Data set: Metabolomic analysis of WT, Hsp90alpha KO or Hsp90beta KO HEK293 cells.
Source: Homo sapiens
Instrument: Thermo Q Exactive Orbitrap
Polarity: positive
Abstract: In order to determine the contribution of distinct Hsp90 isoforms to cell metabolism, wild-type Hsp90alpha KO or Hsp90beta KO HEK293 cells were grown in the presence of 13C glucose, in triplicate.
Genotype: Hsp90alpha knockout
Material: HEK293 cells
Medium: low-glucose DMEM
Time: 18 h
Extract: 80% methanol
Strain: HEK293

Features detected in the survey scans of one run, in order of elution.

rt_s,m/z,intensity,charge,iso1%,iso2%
455,278.999,3.2e4,-,-,-
456,183.061,4.5e4,-,-,-
456,228.094,3.5e4,-,-,-
457,135.075,5.9e4,-,-,-
457,349.073,5.4e4,-,-,-
457,432.074,3.4e4,-,-,-
457,582.272,2.9e4,-,-,-
457,355.078,2.9e4,-,-,-
457,217.068,2.8e4,-,-,-
458,206.040,3.3e5,-,-,-
458,206.112,1.2e5,-,-,-
458,282.119,7.0e4,-,-,-
458,371.055,5.4e4,-,-,-
458,289.040,4.3e4,-,-,-
458,314.009,4.2e4,-,-,-
458,288.203,3.5e4,-,-,-
458,189.086,3.2e4,-,-,-
458,186.076,2.9e4,-,-,-
460,203.102,1.0e5,-,-,-
460,270.008,6.6e4,-,-,-
460,251.980,3.5e4,-,-,-
460,102.131,3.3e4,-,-,-
460,384.070,2.9e4,-,-,-
461,188.054,3.3e5,1,7,12
461,311.034,1.4e5,-,-,-
461,199.039,6.0e4,-,-,-
461,172.133,3.2e4,-,-,-
461,327.067,2.9e4,-,-,-
462,254.030,9.7e4,-,-,-
462,234.014,3.9e4,-,-,-
462,134.081,3.7e4,-,-,-
462,276.025,3.4e4,-,-,-
462,343.044,2.8e4,-,-,-
462,282.026,2.8e4,-,-,-
463,352.011,5.2e4,-,-,-
465,166.072,3.4e5,1,9,8
465,179.994,4.8e4,-,-,-
465,408.197,3.8e4,-,-,-
466,203.139,1.5e5,1,12,-
466,160.133,5.4e4,-,-,-
466,206.027,4.8e4,-,-,-
466,102.124,3.5e4,-,-,-
467,252.015,1.1e5,-,-,-
467,138.013,8.5e4,-,-,-
467,236.038,7.5e4,-,-,-
467,158.117,6.2e4,-,-,-
467,292.992,6.0e4,-,-,-
467,239.048,4.3e4,-,-,-
467,239.139,4.0e4,-,-,-
467,100.039,3.8e4,-,-,-
467,105.074,3.5e4,-,-,-
467,296.002,2.8e4,-,-,-
468,128.953,2.2e5,-,-,-
468,135.003,1.7e5,-,-,-
468,144.102,1.0e5,-,-,-
468,262.981,6.0e4,-,-,-
468,255.025,5.0e4,-,-,-
468,238.987,3.2e4,-,-,-
470,222.005,3.5e5,1,7,-
470,217.118,1.8e5,1,12,-
470,225.029,8.4e4,-,-,-
470,164.930,4.1e4,-,-,-
470,180.978,3.8e4,-,-,-
472,224.128,1.2e5,1,12,-
472,184.003,3.5e4,-,-,-
472,102.124,3.2e4,-,-,-
474,309.137,5.5e4,-,-,-
474,320.039,4.3e4,-,-,-
474,157.061,3.5e4,-,-,-
475,228.098,2.7e5,1,10,-
475,103.086,1.6e5,-,-,-
475,192.024,1.3e5,-,-,-
475,263.085,1.1e5,-,-,-
475,240.109,9.7e4,-,-,-
475,153.066,5.1e4,-,-,-
475,162.112,3.2e4,-,-,-
475,201.087,3.1e4,-,-,-
476,279.062,2.0e5,1,11,-
476,377.097,3.8e4,-,-,-
476,601.333,3.6e4,-,-,-
476,102.131,3.4e4,-,-,-
476,282.037,3.3e4,-,-,-
476,195.034,3.2e4,-,-,-
476,231.108,3.1e4,-,-,-
476,346.110,2.9e4,-,-,-
476,220.009,2.8e4,-,-,-
477,262.091,1.5e5,-,-,-
477,336.120,1.2e5,1,22,-
477,158.081,6.7e4,-,-,-
477,396.195,4.3e4,-,-,-
477,355.115,4.2e4,-,-,-
477,344.112,4.0e4,-,-,-
477,320.143,3.4e4,-,-,-
477,138.055,3.4e4,-,-,-
477,295.036,3.2e4,-,-,-
477,176.092,2.9e4,-,-,-
478,314.138,3.8e5,1,25,-
478,162.050,3.5e5,1,8,-
478,241.103,2.2e5,1,12,15
478,333.133,1.3e5,-,-,-
478,117.068,1.1e5,-,-,-
478,374.213,9.9e4,-,-,-
478,317.155,9.1e4,-,-,-
478,194.117,8.7e4,-,-,-
478,410.157,8.0e4,-,-,-
478,118.092,6.2e4,-,-,-
478,298.161,6.0e4,-,-,-
478,390.191,5.3e4,-,-,-
478,238.086,4.3e4,-,-,-
478,216.054,4.1e4,-,-,-
478,279.113,3.5e4,-,-,-
480,118.081,3.9e5,-,-,-
480,257.080,3.0e5,1,11,-
480,394.180,7.4e4,-,-,-
480,334.104,6.5e4,-,-,-
480,80.948,6.2e4,-,-,-
480,273.112,4.8e4,-,-,-
480,299.095,4.0e4,-,-,-
480,356.074,3.3e4,-,-,-
481,372.198,1.6e5,1,27,-
481,388.175,1.3e5,-,-,-
481,271.096,7.8e4,-,-,-
481,408.141,7.5e4,-,-,-
481,392.164,7.2e4,-,-,-
481,258.039,5.9e4,-,-,-
481,353.099,5.8e4,-,-,-
481,86.105,4.6e4,-,-,-
481,156.565,3.5e4,-,-,-
481,135.101,3.2e4,-,-,-
482,159.113,3.1e5,-,-,-
482,331.117,1.4e5,-,-,-
482,120.154,1.2e5,-,-,-
482,112.191,8.9e4,-,-,-
482,139.018,8.0e4,-,-,-
482,122.277,7.0e4,-,-,-
482,186.087,5.0e4,-,-,-
482,305.057,4.4e4,-,-,-
482,176.071,3.3e4,-,-,-
483,370.182,1.9e5,1,28,-
483,155.557,1.2e5,-,-,-
483,332.076,8.2e4,-,-,-
483,296.145,5.3e4,-,-,-
483,110.060,5.0e4,-,-,-
483,333.056,4.9e4,-,-,-
483,255.959,4.2e4,-,-,-
483,198.061,4.1e4,-,-,-
483,110.325,3.9e4,-,-,-
483,412.130,3.6e4,-,-,-
485,386.160,3.3e5,1,22,-
485,406.125,1.8e5,1,11,-
485,87.389,1.4e5,-,-,-
485,96.081,9.6e4,-,-,-
485,161.038,9.4e4,-,-,-
485,193.579,8.2e4,-,-,-
485,243.410,7.4e4,-,-,-
485,428.107,6.1e4,-,-,-
485,249.566,5.5e4,-,-,-
485,136.043,4.3e4,-,-,-
486,114.106,3.2e5,-,-,-
486,156.102,2.5e5,-,-,-
486,160.097,2.3e5,-,-,-
486,120.084,2.3e5,-,-,-
486,214.038,2.0e5,-,-,-
486,154.026,1.6e5,-,-,-
486,269.080,1.5e5,-,-,-
486,107.967,1.5e5,-,-,-
486,297.079,1.1e5,-,-,-
486,535.184,8.4e4,-,-,-
486,614.270,7.2e4,-,-,-
486,148.993,6.6e4,-,-,-
486,275.097,6.0e4,-,-,-
486,146.092,5.7e4,-,-,-
486,241.154,5.5e4,-,-,-
486,505.211,5.4e4,-,-,-
486,245.012,5.1e4,-,-,-
486,112.193,4.9e4,-,-,-
486,306.080,4.9e4,-,-,-
486,390.160,3.0e4,-,-,-
487,157.097,4.0e5,1,11,-
487,239.087,2.1e5,-,-,-
487,499.207,2.0e5,1,31,-
487,250.107,2.0e5,2,24,-
487,329.101,1.7e5,-,-,-
487,483.229,1.6e5,1,46,-
487,327.158,1.5e5,-,-,-
487,390.148,1.4e5,1,39,-
487,87.387,1.1e5,-,-,-
487,307.638,1.1e5,-,-,-
487,562.203,9.7e4,-,-,-
487,326.612,7.0e4,-,-,-
487,244.089,5.8e4,-,-,-
487,521.189,5.2e4,-,-,-
487,87.381,4.7e4,-,-,-
487,428.187,4.4e4,-,-,-
488,241.079,3.4e5,-,-,-
488,231.134,3.1e5,1,7,-
488,87.390,1.4e5,-,-,-
488,198.087,9.7e4,-,-,-
488,115.080,7.8e4,-,-,-
488,263.061,7.2e4,-,-,-
488,123.100,6.8e4,-,-,-
488,318.623,6.4e4,-,-,-
488,201.061,5.3e4,-,-,-
488,71.381,4.9e4,-,-,-
488,240.423,3.9e4,-,-,-
489,189.097,7.5e4,-,-,-
489,237.479,7.5e4,-,-,-
489,231.762,7.5e4,-,-,-
489,274.059,6.0e4,-,-,-
489,277.047,6.0e4,-,-,-
489,121.087,5.8e4,-,-,-
489,88.703,5.8e4,-,-,-
489,114.114,5.5e4,-,-,-
489,214.056,4.3e4,-,-,-
489,234.600,4.1e4,-,-,-
489,332.088,3.6e4,-,-,-
491,95.060,3.9e5,-,-,-
491,117.076,2.0e5,-,-,-
491,628.250,1.6e5,1,35,-
491,203.139,1.5e5,-,-,-
491,334.160,1.1e5,-,-,-
491,497.209,8.8e4,1,50,-
491,333.601,5.1e4,-,-,-
491,286.033,5.1e4,-,-,-
491,294.129,4.5e4,-,-,-
491,426.109,4.2e4,-,-,-
491,426.122,3.8e4,-,-,-
492,382.145,3.3e5,1,26,-
492,513.186,2.5e5,1,22,-
492,404.127,2.4e5,1,25,-
492,420.105,2.1e5,-,-,-
492,404.140,1.8e5,1,20,15
492,158.092,1.2e5,-,-,-
492,146.165,7.9e4,-,-,-
492,311.059,7.7e4,-,-,-
492,162.041,5.7e4,-,-,-
492,267.095,5.5e4,-,-,-
492,612.272,5.2e4,-,-,-
492,222.107,4.6e4,-,-,-
492,422.121,3.7e4,-,-,-
492,257.053,3.4e4,-,-,-
493,219.097,2.2e5,1,7,-
493,289.077,2.1e5,-,-,-
493,87.391,1.5e5,-,-,-
493,664.211,1.3e5,1,43,-
493,133.076,5.7e4,-,-,-
493,283.059,5.5e4,-,-,-
493,258.991,4.8e4,-,-,-
493,116.091,3.6e4,-,-,-
494,549.148,2.2e5,1,25,-
494,533.170,8.0e4,-,-,-
494,400.140,7.3e4,-,-,-
494,440.101,7.2e4,-,-,-
494,125.090,6.1e4,-,-,-
494,161.593,4.4e4,-,-,-
494,435.127,3.9e4,-,-,-
494,242.082,3.8e4,-,-,-
494,384.161,3.6e4,-,-,-
494,124.059,3.6e4,-,-,-
494,104.151,3.0e4,-,-,-
495,527.165,1.7e5,1,24,-
495,700.172,8.7e4,-,-,-
495,308.109,5.6e4,-,-,-
495,102.124,4.1e4,-,-,-
495,694.155,3.9e4,-,-,-
495,343.081,3.3e4,-,-,-
497,326.102,1.2e5,1,32,-
497,396.125,1.1e5,1,31,-
497,585.109,8.5e4,-,-,-
497,569.131,7.3e4,1,42,66
497,418.107,5.4e4,-,-,-
497,541.145,4.9e4,-,-,-
497,453.129,4.3e4,-,-,-
497,346.068,4.2e4,-,-,-
497,385.101,4.0e4,-,-,-
497,511.188,3.9e4,-,-,-
498,325.038,3.3e5,1,12,-
498,412.102,2.4e5,1,16,-
498,434.084,1.5e5,-,-,-
498,563.127,1.0e5,-,-,-
498,414.118,7.4e4,-,-,-
498,189.988,5.9e4,-,-,-
498,304.150,5.5e4,-,-,-
498,288.203,4.9e4,-,-,-
498,476.062,4.2e4,-,-,-
498,605.092,3.3e4,-,-,-
499,269.044,2.4e5,1,14,-
499,426.081,1.4e5,1,16,-
499,253.067,1.1e5,-,-,-
499,239.106,6.8e4,-,-,-
499,341.082,5.7e4,-,-,-
499,398.140,3.5e4,-,-,-
499,291.076,3.5e4,-,-,-
499,547.149,3.1e4,-,-,-
499,261.087,3.1e4,-,-,-
499,555.124,2.9e4,-,-,-
500,130.050,3.8e5,-,-,-
500,338.065,2.4e5,-,-,-
500,215.040,2.0e5,-,-,-
500,360.047,1.5e5,1,23,-
500,448.063,1.5e5,1,16,-
500,229.154,1.3e5,-,-,-
500,310.071,1.0e5,-,-,-
500,294.093,7.4e4,-,-,-
500,357.060,6.2e4,-,-,-
500,382.109,5.9e4,-,-,-
500,599.088,5.0e4,-,-,-
500,467.108,4.6e4,-,-,-
500,621.070,4.4e4,-,-,-
500,432.086,4.3e4,-,-,-
500,138.103,3.1e4,-,-,-
502,103.087,1.6e5,-,-,-
502,171.076,6.9e4,-,-,-
502,344.070,5.1e4,-,-,-
502,268.148,4.9e4,-,-,-
502,454.080,3.7e4,-,-,-
502,385.219,3.6e4,-,-,-
502,577.106,3.4e4,-,-,-
502,161.092,3.1e4,-,-,-
502,319.021,3.1e4,-,-,-
503,190.107,1.0e5,-,-,-
503,143.081,8.7e4,-,-,-
503,196.181,8.2e4,-,-,-
503,147.076,2.8e4,-,-,-
504,105.042,3.5e5,-,-,-
504,286.159,1.5e5,-,-,-
504,452.095,9.7e4,-,-,-
504,356.076,8.1e4,-,-,-
504,337.031,7.6e4,-,-,-
504,430.113,7.3e4,-,-,-
504,466.074,7.1e4,-,-,-
504,444.092,6.5e4,-,-,-
504,321.054,5.7e4,-,-,-
504,227.069,4.4e4,-,-,-
504,315.050,4.3e4,-,-,-
504,488.056,3.9e4,-,-,-
504,342.097,3.5e4,-,-,-
504,169.097,3.5e4,-,-,-
504,175.071,3.3e4,-,-,-
504,301.070,3.1e4,-,-,-
505,318.131,1.0e5,-,-,-
505,333.060,7.5e4,-,-,-
505,280.139,6.8e4,-,-,-
505,428.114,3.3e4,-,-,-
505,264.154,3.0e4,-,-,-
505,603.120,3.0e4,-,-,-
507,343.048,1.2e5,-,-,-
507,197.053,7.4e4,-,-,-
507,494.073,4.6e4,-,-,-
507,357.213,4.0e4,-,-,-
507,436.117,3.6e4,-,-,-
508,136.076,3.8e5,-,-,-
508,189.123,3.5e5,-,-,-
508,291.026,4.9e4,-,-,-
508,392.287,3.6e4,-,-,-
508,221.113,3.4e4,-,-,-
508,403.111,3.1e4,-,-,-
509,211.105,1.6e5,-,-,-
509,340.113,6.6e4,-,-,-
509,310.176,4.3e4,-,-,-
510,226.012,1.0e5,-,-,-
510,162.125,6.8e4,-,-,-
510,191.102,3.5e4,-,-,-
510,217.107,3.2e4,-,-,-
510,260.197,3.1e4,-,-,-
510,268.010,2.9e4,-,-,-
511,142.948,9.1e4,-,-,-
511,146.111,5.0e4,-,-,-
511,80.948,4.1e4,-,-,-
511,211.144,3.6e4,-,-,-
511,183.975,3.2e4,-,-,-
511,148.993,3.2e4,-,-,-
511,556.218,3.2e4,-,-,-
511,170.081,2.8e4,-,-,-
513,146.123,5.7e4,-,-,-
513,128.953,5.4e4,-,-,-
513,146.092,4.6e4,-,-,-
513,126.128,4.5e4,-,-,-
513,225.029,3.2e4,-,-,-
513,249.983,3.1e4,-,-,-
513,155.118,3.1e4,-,-,-
513,203.102,3.0e4,-,-,-
514,163.110,2.6e5,-,-,-
514,113.071,4.9e4,-,-,-
514,168.065,4.2e4,-,-,-
514,222.196,3.6e4,-,-,-
514,464.133,3.1e4,-,-,-
515,122.071,1.7e5,-,-,-
515,377.069,9.9e4,-,-,-
515,371.052,7.6e4,-,-,-
515,274.187,7.0e4,-,-,-
515,125.107,5.8e4,-,-,-
515,247.166,4.8e4,-,-,-
515,277.002,4.7e4,-,-,-
515,142.134,4.7e4,-,-,-
515,486.115,4.5e4,-,-,-
515,145.258,4.0e4,-,-,-
515,87.044,3.5e4,-,-,-
515,185.165,3.5e4,-,-,-
515,143.118,3.4e4,-,-,-
